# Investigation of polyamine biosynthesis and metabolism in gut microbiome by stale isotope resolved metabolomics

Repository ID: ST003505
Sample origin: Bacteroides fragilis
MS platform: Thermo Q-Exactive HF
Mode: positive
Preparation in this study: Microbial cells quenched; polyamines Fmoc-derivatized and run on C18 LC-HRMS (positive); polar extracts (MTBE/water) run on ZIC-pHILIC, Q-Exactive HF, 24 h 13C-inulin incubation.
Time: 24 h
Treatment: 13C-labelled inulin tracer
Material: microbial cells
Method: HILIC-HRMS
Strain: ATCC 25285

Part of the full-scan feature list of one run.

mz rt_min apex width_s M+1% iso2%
247.184 11.82 4.7e5 21 - -
766.107 11.83 3.1e5 18 - -
59.061 11.85 2.8e6 14 - -
377.130 11.87 2.8e5 17 - -
335.156 11.88 7.3e5 24 18 -
241.609 11.88 3.3e5 17 - -
766.508 11.90 3.2e5 5 - -
482.210 11.91 6.6e5 23 - -
130.098 11.91 5.0e5 29 - -
766.207 11.93 3.6e5 8 - -
233.124 11.94 1.1e6 16 10 -
86.061 11.94 4.3e5 58 - -
101.079 11.95 4.8e5 138 - -
766.608 11.95 2.4e5 3 - -
59.061 11.99 2.8e6 4 - -
187.000 11.99 8.6e5 18 - -
116.071 11.99 3.7e5 75 - -
163.133 12.00 1.5e6 353 - -
766.307 12.00 3.7e5 9 - -
263.080 12.00 3.3e5 13 - -
262.139 12.01 5.4e5 15 - -
59.061 12.06 2.8e6 2 - -
260.142 12.06 3.0e5 22 - -
74.097 12.08 3.8e5 123 - -
499.224 12.08 3.8e5 19 - -
290.146 12.10 1.8e6 13 10 -
309.165 12.10 1.2e6 21 - -
278.106 12.10 5.2e5 14 16 -
765.906 12.10 2.4e5 4 - -
148.097 12.12 1.4e6 26 8 -
304.161 12.12 6.0e5 11 14 -
84.081 12.12 3.6e5 38 - -
366.373 12.12 2.7e5 190 - -
396.394 12.12 6.1e5 201 29 -
89.042 12.12 5.6e5 9 - -
259.092 12.12 5.3e5 14 13 -
289.154 12.12 4.0e5 26 19 44
395.178 12.13 2.3e5 15 - -
766.307 12.14 2.5e5 3 - -
228.171 12.16 2.5e6 20 13 -
131.082 12.17 7.1e5 62 - -
89.042 12.17 6.3e5 14 5 -
106.069 12.17 6.1e5 25 - -
128.071 12.17 5.9e5 24 - -
263.087 12.19 1.1e6 13 12 -
114.092 12.19 7.9e5 56 - -
130.097 12.24 2.6e5 21 - -
90.055 12.25 4.1e5 22 - -
59.061 12.31 2.9e6 4 - -
248.076 12.33 4.8e5 14 13 -
186.016 12.36 2.8e5 12 - -
89.071 12.37 1.0e6 4 - -
192.050 12.37 3.1e5 15 - -
168.990 12.38 9.5e5 12 5 -
89.071 12.40 1.4e6 2 - -
354.179 12.42 2.5e5 16 - -
476.187 12.42 7.9e5 13 - -
241.154 12.42 5.7e5 25 - -
101.079 12.43 5.0e5 56 - -
89.071 12.46 2.1e6 3 - -
114.092 12.46 7.2e5 4 - -
214.091 12.46 6.5e5 177 - -
89.071 12.49 2.5e6 2 - -
74.097 12.49 4.3e5 21 - -
216.632 12.50 3.7e5 18 - -
209.128 12.51 4.8e5 28 - -
227.152 12.52 3.6e5 20 - -
266.658 12.54 2.7e5 16 - -
185.107 12.54 2.3e5 30 17 20
188.115 12.55 7.3e5 16 - -
213.098 12.56 1.0e6 208 - -
114.092 12.56 7.3e5 7 - -
257.153 12.56 3.8e5 104 - -
72.045 12.59 4.8e5 12 - -
438.183 12.67 2.9e5 20 - -
284.197 12.70 4.0e5 167 - -
121.065 12.73 3.7e5 4 - -
145.133 12.74 8.9e5 22 - -
239.139 12.74 5.9e5 291 - -
120.066 12.74 2.9e5 20 - -
276.170 12.75 6.8e5 29 - -
138.091 12.75 4.0e5 5 - -
190.107 12.76 5.1e5 329 - -
137.107 12.76 2.3e5 57 - -
89.071 12.79 1.5e6 4 - -
407.043 12.79 3.6e5 16 - -
175.024 12.79 4.3e5 16 - -
129.018 12.79 2.9e5 13 - -
147.029 12.79 2.5e5 12 - -
238.092 12.80 2.0e6 20 - -
383.719 12.80 1.6e6 25 38 -
193.034 12.80 7.3e5 15 - -
180.159 12.83 3.0e5 338 - -
355.368 12.83 1.6e6 266 25 -
131.082 12.83 7.6e5 90 - -
336.326 12.83 7.1e5 203 26 -
310.310 12.83 5.5e5 184 - -
90.055 12.83 4.3e5 26 - -
391.284 12.83 3.1e5 86 - -
381.383 12.83 2.4e5 105 - -
216.019 12.85 3.6e5 17 24 -
121.065 12.87 1.5e6 4 - -
74.097 12.87 4.5e5 25 - -
206.152 12.88 2.6e6 21 24 -
114.092 12.97 8.0e5 28 - -
90.092 12.98 3.7e5 9 - -
191.085 12.98 3.3e5 20 24 -
307.059 12.99 3.3e5 20 - -
242.161 13.02 3.3e5 19 12 11
227.139 13.07 3.5e5 25 - -
90.092 13.08 4.8e5 6 - -
101.079 13.15 4.8e5 13 - -
116.071 13.15 2.8e5 7 - -
90.092 13.16 5.0e5 5 - -
101.079 13.18 4.6e5 6 - -
114.092 13.19 6.1e5 2 - -
139.095 13.23 6.5e5 30 5 -
475.425 13.23 4.1e5 26 - -
131.118 13.24 8.4e5 13 - -
309.165 13.28 1.3e6 59 14 -
109.124 13.28 6.2e5 3 - -
101.079 13.30 5.1e5 50 - -
74.097 13.31 5.2e5 19 - -
293.043 13.32 2.5e5 15 - -
105.111 13.33 1.6e6 4 - -
150.055 13.33 3.5e5 31 - -
122.069 13.33 5.8e5 2 - -
104.071 13.35 2.6e6 4 - -
105.111 13.36 2.2e6 4 - -
74.097 13.37 6.1e5 3 - -
153.102 13.42 5.1e5 26 - -
74.097 13.44 6.4e5 4 - -
104.103 13.47 8.2e5 5 - -
104.046 13.48 7.2e5 5 8 -
104.071 13.49 2.5e6 4 - -
104.167 13.51 9.0e5 4 6 -
108.121 13.52 8.6e5 8 - -
242.150 13.52 6.6e5 28 - -
104.103 13.53 1.2e6 4 - -
104.168 13.53 1.0e6 2 6 -
104.048 13.53 4.9e5 3 - -
104.103 13.55 1.2e6 7 7 -
104.115 13.55 2.3e5 6 - -
104.034 13.57 2.8e5 7 - -
270.192 13.59 2.7e6 48 14 -
238.155 13.60 5.2e5 21 20 -
74.097 13.62 8.1e5 12 - -
105.104 13.63 7.5e5 23 - -
106.114 13.63 2.8e5 19 - -
104.110 13.64 1.3e6 6 - -
104.046 13.64 6.8e5 2 - -
104.114 13.64 5.0e5 7 - -
103.800 13.65 3.2e5 12 - -
104.415 13.65 2.8e5 11 - -
104.104 13.68 1.2e6 6 5 -
121.065 13.68 2.6e6 6 - -
104.167 13.68 7.0e5 4 - -
104.103 13.69 1.2e6 8 5 -
183.113 13.69 3.8e5 38 - -
60.081 13.70 6.0e5 23 - -
104.033 13.70 2.3e5 7 - -
74.097 13.70 8.3e5 6 7 -
104.112 13.72 6.4e5 5 - -
104.181 13.72 3.3e5 5 - -
104.048 13.72 3.6e5 5 - -
121.065 13.78 1.6e6 6 - -
104.071 13.79 2.6e6 13 - -
74.097 13.79 7.1e5 15 - -
123.092 13.80 3.4e5 87 - -
251.160 13.80 3.0e5 24 - -
114.092 13.82 8.1e5 21 - -
359.187 13.82 3.3e5 17 - -
62.061 13.82 3.3e5 3 - -
104.071 13.86 2.6e6 7 - -
62.061 13.87 6.4e5 3 - -
62.061 13.91 9.8e5 2 - -
306.676 13.91 4.3e5 22 34 -
105.111 13.92 2.7e6 3 - -
357.192 13.99 1.3e6 20 22 -
62.061 14.00 2.4e6 6 - -
224.139 14.01 4.0e5 37 - -
369.249 14.05 1.0e6 22 23 -
114.092 14.05 8.0e5 21 - -
185.630 14.05 2.6e5 22 - -
185.128 14.08 1.3e6 23 - -
135.092 14.13 3.1e5 32 - -
272.663 14.14 4.0e5 34 - -
179.128 14.15 2.2e6 22 - -
399.394 14.15 7.5e5 22 30 -
133.097 14.18 5.1e5 4 - -
179.630 14.20 4.4e5 21 - -
357.249 14.21 1.6e6 21 - -
131.081 14.21 5.8e5 13 - -
343.233 14.21 3.2e5 22 26 -
257.161 14.21 7.5e5 19 - -
292.165 14.25 8.8e5 26 - -
358.253 14.25 3.4e5 22 - -
144.138 14.25 3.3e5 16 - -
172.120 14.25 4.9e5 19 - -
62.061 14.29 2.4e6 8 - -
